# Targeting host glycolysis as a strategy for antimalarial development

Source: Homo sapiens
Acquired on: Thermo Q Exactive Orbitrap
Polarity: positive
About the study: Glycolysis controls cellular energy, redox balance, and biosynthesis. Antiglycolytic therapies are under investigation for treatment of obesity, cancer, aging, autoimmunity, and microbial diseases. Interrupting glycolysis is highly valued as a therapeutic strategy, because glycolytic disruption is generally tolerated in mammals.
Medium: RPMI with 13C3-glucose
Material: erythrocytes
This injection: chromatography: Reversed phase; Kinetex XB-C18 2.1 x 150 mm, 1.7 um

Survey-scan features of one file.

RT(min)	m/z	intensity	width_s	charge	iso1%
1.20	199.169	7.2e5	4	-	-
1.20	136.062	7.1e5	4	-	-
1.20	293.026	6.8e5	4	-	-
1.20	331.090	6.7e5	3	-	-
1.20	349.616	6.3e5	3	-	-
1.20	127.039	6.1e5	3	-	-
1.20	115.076	5.8e5	4	-	-
1.20	183.097	5.4e5	3	-	-
1.20	149.060	5.3e5	4	-	-
1.20	80.050	5.2e5	4	-	-
1.20	97.029	5.0e5	4	-	-
1.20	180.087	5.0e5	3	-	-
1.20	249.207	4.9e5	4	-	-
1.20	237.091	4.8e5	4	-	-
1.20	163.060	4.5e5	3	-	-
1.20	233.982	4.3e5	3	-	-
1.20	127.112	4.2e5	4	-	-
1.20	535.119	4.1e5	6	-	-
1.20	330.582	4.1e5	3	-	-
1.21	144.102	3.2e7	3	1	7
1.21	160.133	1.3e7	6	1	9
1.21	203.139	2.8e6	5	-	-
1.21	188.128	1.1e6	5	-	-
1.21	175.108	9.4e5	3	-	-
1.22	79.022	3.1e9	2	-	-
1.22	204.123	5.9e7	3	1	11
1.22	72.082	2.4e7	2	-	-
1.22	229.155	1.4e7	2	-	-
1.22	230.096	8.1e6	3	1	9
1.22	192.160	7.4e6	5	1	10
1.22	375.224	6.8e6	2	-	-
1.22	134.027	6.4e6	2	-	-
1.22	262.128	4.9e6	3	-	-
1.22	366.012	3.2e6	2	-	-
1.22	186.113	2.5e6	3	-	-
1.22	249.494	2.2e6	2	-	-
1.22	857.571	1.8e6	3	-	-
1.22	779.793	1.8e6	4	-	-
1.22	439.413	1.7e6	2	-	-
1.22	468.195	1.7e6	2	-	-
1.22	205.119	1.7e6	3	-	-
1.22	194.118	1.4e6	3	-	-
1.22	439.013	1.2e6	2	-	-
1.22	186.106	1.2e6	2	-	-
1.22	174.149	1.1e6	3	-	-
1.22	292.133	1.1e6	2	-	-
1.22	172.133	9.5e5	3	-	-
1.22	88.022	9.4e5	4	-	-
1.22	477.251	8.0e5	3	-	-
1.22	372.174	6.8e5	4	-	-
1.22	121.065	6.7e5	3	-	-
1.22	224.128	4.9e5	3	-	-
1.22	437.252	4.7e5	3	-	-
1.23	132.102	3.3e8	3	1	7
1.23	86.097	1.1e8	3	1	6
1.23	123.056	5.7e7	4	1	6
1.23	182.081	4.3e7	2	1	11
1.23	150.058	3.4e7	2	-	-
1.23	241.155	2.7e7	2	1	13
1.23	136.076	1.9e7	2	-	-
1.23	218.139	1.2e7	2	-	-
1.23	165.055	1.1e7	2	-	-
1.23	123.044	8.9e6	2	-	-
1.23	133.032	7.8e6	2	-	-
1.23	179.017	7.0e6	7	-	-
1.23	210.116	6.1e6	3	1	10
1.23	366.179	4.0e6	2	-	-
1.23	249.243	3.7e6	2	-	-
1.23	366.346	3.7e6	2	-	-
1.23	104.053	3.6e6	2	-	-
1.23	714.643	3.4e6	2	-	-
1.23	147.044	3.3e6	2	-	-
1.23	262.165	2.7e6	2	-	-
1.23	246.091	2.7e6	3	-	-
1.23	137.046	2.4e6	4	-	-
1.23	714.726	2.3e6	3	-	-
1.23	779.701	2.1e6	2	-	-
1.23	493.338	2.1e6	2	-	-
1.23	439.213	2.1e6	2	-	-
1.23	779.518	2.1e6	2	-	-
1.23	420.180	2.0e6	2	-	-
1.23	370.201	2.0e6	3	-	-
1.23	319.505	1.7e6	3	-	-
1.23	779.427	1.7e6	2	-	-
1.23	153.139	1.6e6	2	-	-
1.23	133.099	1.4e6	4	-	-
1.23	215.139	1.4e6	2	-	-
1.23	319.304	1.3e6	4	-	-
1.23	138.018	1.3e6	2	-	-
1.23	525.311	1.1e6	2	-	-
1.23	69.071	1.1e6	4	-	-
1.23	857.270	9.9e5	2	-	-
1.23	181.013	7.9e5	2	-	-
1.23	189.123	7.1e5	4	-	-
1.23	793.973	6.3e5	5	-	-
1.23	276.101	5.9e5	2	-	-
1.23	118.974	5.2e5	4	-	-
1.24	101.004	8.8e7	7	1	3
1.24	166.086	1.8e7	4	1	10
1.24	120.081	1.7e7	4	1	11
1.24	507.354	8.5e6	3	1	34
1.24	188.071	7.9e6	8	1	12
1.24	116.977	7.6e6	6	-	-
1.24	205.097	4.6e6	6	-	-
1.24	614.358	2.8e6	3	1	37
1.24	714.808	2.6e6	2	-	-
1.24	694.978	2.3e6	2	-	-
1.24	522.329	1.4e6	3	-	-
1.24	694.853	1.4e6	2	-	-
1.24	694.728	1.4e6	3	2	98
1.24	557.333	1.3e6	2	-	-
1.24	695.104	1.2e6	3	-	-
1.24	687.725	1.1e6	3	-	-
1.24	300.278	1.1e6	4	-	-
1.24	231.170	8.7e5	2	-	-
1.24	118.976	8.0e5	4	-	-
1.24	102.003	7.7e5	7	-	-
1.24	687.975	6.9e5	2	-	-
1.24	498.307	6.2e5	5	-	-
1.24	142.030	5.3e5	2	-	-
1.24	118.066	5.3e5	2	-	-
1.24	443.196	4.9e5	4	-	-
1.24	144.081	4.6e5	3	-	-
1.25	414.215	1.1e7	5	1	19
1.25	398.241	5.3e6	7	1	30
1.25	789.467	2.7e6	5	1	64
1.25	386.159	1.3e6	7	-	-
1.25	617.871	1.1e6	4	3	97
1.25	370.031	1.1e6	4	-	-
1.25	617.982	1.1e6	4	-	-
1.25	491.323	9.0e5	5	-	-
1.25	422.129	8.0e5	4	-	-
1.25	246.614	6.9e5	4	-	-
1.25	454.273	6.9e5	4	-	-
1.25	541.338	6.4e5	3	-	-
1.25	261.110	5.2e5	3	-	-
1.25	225.030	4.7e5	2	-	-
1.26	81.018	2.1e8	4	-	-
1.26	79.019	2.6e7	6	-	-
1.26	376.259	2.2e7	7	1	22
1.26	773.494	2.7e6	6	1	59
1.26	159.040	1.2e6	13	-	-
1.26	146.060	6.4e5	3	-	-
1.26	213.142	5.9e5	2	-	-
1.26	130.159	5.6e5	9	-	-
1.26	149.526	5.4e5	7	-	-
1.26	225.010	4.5e5	4	-	-
1.26	327.994	4.2e5	10	-	-
1.27	247.144	5.2e6	7	-	-
1.27	258.961	2.1e6	17	-	-
1.27	768.537	1.1e6	6	1	39
1.27	129.013	8.5e5	9	-	-
1.28	523.313	1.4e6	7	-	-
1.28	189.531	1.1e6	6	-	-
1.28	299.978	5.0e5	4	-	-
1.29	393.286	1.1e7	7	1	27
1.29	158.039	9.9e6	19	-	-
1.29	269.968	2.0e6	6	-	-
1.29	193.961	1.4e6	6	-	-
1.29	65.994	1.3e6	16	-	-
1.30	79.022	4.3e9	14	1	2
1.30	80.021	3.6e7	25	-	-
1.30	393.020	4.3e6	6	-	-
1.30	390.010	3.7e6	7	1	11
1.30	271.974	2.0e6	6	-	-
1.30	157.042	1.4e6	12	-	-
1.30	191.954	1.3e6	7	-	-
1.30	188.027	8.9e5	5	-	-
1.30	248.148	8.0e5	7	-	-
1.30	311.996	7.5e5	6	-	-
1.30	315.006	7.0e5	4	-	-
1.30	240.556	6.0e5	5	-	-
1.31	83.017	9.3e5	22	-	-
1.32	134.045	9.7e6	6	-	-
1.32	421.317	4.4e6	6	1	21
1.32	158.035	3.7e6	19	-	-
1.32	167.499	9.5e5	7	-	-
1.32	248.932	9.5e5	7	-	-
1.32	83.022	7.0e5	21	-	-
1.32	289.974	5.2e5	7	-	-
1.33	157.035	2.2e8	19	-	-
1.33	148.060	2.4e7	9	1	6
1.33	159.031	2.2e7	17	1	5
1.33	287.978	5.9e6	12	-	-
1.33	209.964	3.4e6	13	-	-
1.33	120.048	3.0e6	9	-	-
1.33	157.515	2.8e6	8	-	-
1.33	166.501	1.8e6	8	-	-
1.33	176.975	7.2e5	8	-	-
1.33	127.979	5.7e5	5	-	-
1.34	79.019	2.9e7	13	-	-
1.34	176.009	4.0e6	14	-	-
1.34	160.497	3.9e6	8	-	-
1.34	308.973	1.1e6	8	-	-
1.34	273.999	5.1e5	5	-	-
1.34	178.971	4.2e5	4	-	-
1.34	158.513	3.9e5	6	-	-
1.34	392.005	3.9e5	6	-	-
1.35	81.018	1.9e8	4	-	-
1.35	184.995	1.8e6	16	-	-
